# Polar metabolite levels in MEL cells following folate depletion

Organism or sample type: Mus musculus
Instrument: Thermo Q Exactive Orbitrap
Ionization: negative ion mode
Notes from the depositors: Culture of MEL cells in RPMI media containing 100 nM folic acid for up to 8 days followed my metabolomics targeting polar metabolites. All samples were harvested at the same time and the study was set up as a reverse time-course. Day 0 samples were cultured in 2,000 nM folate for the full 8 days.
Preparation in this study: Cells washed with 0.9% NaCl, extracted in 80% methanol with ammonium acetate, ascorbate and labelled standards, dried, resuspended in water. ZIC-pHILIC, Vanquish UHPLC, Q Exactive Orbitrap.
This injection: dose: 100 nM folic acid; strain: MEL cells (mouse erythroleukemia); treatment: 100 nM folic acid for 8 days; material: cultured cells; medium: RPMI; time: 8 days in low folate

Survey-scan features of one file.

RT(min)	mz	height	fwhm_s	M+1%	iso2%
11.59	263.005	3.0e4	12	-	-
11.59	112.936	2.9e4	12	-	-
11.59	201.136	2.9e4	12	-	-
11.59	316.982	2.5e4	19	-	-
11.59	133.087	2.4e4	14	-	-
11.61	501.218	4.2e4	22	33	-
11.63	289.069	4.0e5	12	13	-
11.63	385.064	3.7e5	35	17	-
11.63	87.009	3.6e5	58	-	-
11.63	261.074	3.3e5	12	-	-
11.63	351.058	2.8e5	26	16	-
11.63	78.959	2.7e5	9	-	-
11.63	368.057	2.6e5	33	27	-
11.63	243.063	1.1e5	12	-	-
11.63	359.044	9.1e4	30	-	-
11.63	271.058	7.7e4	14	-	-
11.63	114.937	5.9e4	79	-	-
11.63	175.032	5.7e4	12	-	-
11.63	137.941	4.3e4	33	-	-
11.63	134.865	4.0e4	12	-	-
11.63	158.945	3.8e4	30	-	-
11.63	487.203	3.7e4	28	-	-
11.63	441.182	3.6e4	14	-	-
11.63	380.049	3.5e4	12	-	-
11.63	321.048	3.0e4	26	-	-
11.63	147.067	2.7e4	16	-	-
11.63	194.907	2.7e4	19	-	-
11.63	222.973	2.4e4	9	-	-
11.63	358.048	2.4e4	23	-	-
11.66	118.999	5.0e5	16	-	-
11.66	431.101	1.3e5	14	-	-
11.66	232.925	9.7e4	56	-	-
11.66	226.997	7.9e4	33	-	-
11.66	175.017	7.6e4	14	-	-
11.66	127.898	7.1e4	122	-	-
11.66	295.032	6.9e4	14	-	-
11.66	173.958	6.9e4	40	-	-
11.66	643.121	6.5e4	16	-	-
11.66	136.965	5.9e4	12	-	-
11.66	254.016	5.7e4	37	-	-
11.66	189.005	5.6e4	44	-	-
11.66	321.056	5.1e4	12	-	-
11.66	188.940	4.5e4	23	-	-
11.66	432.085	4.1e4	12	-	-
11.66	328.060	3.9e4	19	-	-
11.66	304.080	3.4e4	9	-	-
11.66	130.015	3.4e4	21	-	-
11.66	212.003	3.2e4	16	-	-
11.66	257.968	3.0e4	26	-	-
11.66	314.031	2.9e4	16	-	-
11.66	138.942	2.8e4	21	-	-
11.66	175.062	2.4e4	14	-	-
11.70	389.987	9.9e4	30	-	-
11.70	125.900	8.5e4	14	-	-
11.70	258.922	7.7e4	42	-	-
11.70	149.010	7.5e4	14	-	-
11.70	175.019	5.5e4	9	-	-
11.70	294.030	3.9e4	19	-	-
11.70	293.998	3.7e4	16	-	-
11.70	229.047	3.4e4	12	-	-
11.70	177.041	3.3e4	26	-	-
11.70	146.025	2.7e4	19	-	-
11.74	312.009	4.2e5	33	-	-
11.74	390.983	3.9e5	30	16	-
11.74	210.034	1.2e5	30	-	-
11.74	487.967	1.2e5	12	-	-
11.74	356.977	1.1e5	30	-	-
11.74	338.068	9.0e4	19	-	-
11.74	393.050	6.6e4	33	-	-
11.74	94.978	4.0e4	9	-	-
11.74	300.049	3.8e4	14	-	-
11.74	503.931	3.0e4	11	-	-
11.76	518.087	6.4e4	13	-	-
11.76	509.950	2.6e4	12	-	-
11.78	205.036	4.4e5	30	10	-
11.78	487.953	3.0e5	19	24	20
11.78	252.478	2.3e5	19	22	-
11.78	380.545	1.2e5	16	-	-
11.78	244.471	1.1e5	14	-	-
11.78	306.051	1.0e5	19	-	-
11.78	288.085	7.8e4	19	-	-
11.78	521.942	7.1e4	14	-	-
11.78	132.868	5.6e4	28	-	-
11.78	258.540	4.5e4	9	-	-
11.78	258.949	4.1e4	14	-	-
11.78	468.960	3.9e4	30	-	-
11.78	127.052	3.6e4	19	-	-
11.78	276.933	3.2e4	14	-	-
11.78	164.985	3.1e4	28	-	-
11.78	185.119	2.6e4	9	-	-
11.78	110.036	2.6e4	12	-	-
11.78	175.103	2.5e4	14	-	-
11.80	509.934	3.3e4	12	-	-
11.82	187.025	9.3e4	63	-	-
11.82	374.998	8.0e4	9	-	-
11.82	143.035	6.3e4	30	-	-
11.82	744.089	4.9e4	16	-	-
11.82	549.549	4.8e4	9	-	-
11.82	274.058	4.7e4	14	-	-
11.82	256.979	4.2e4	12	-	-
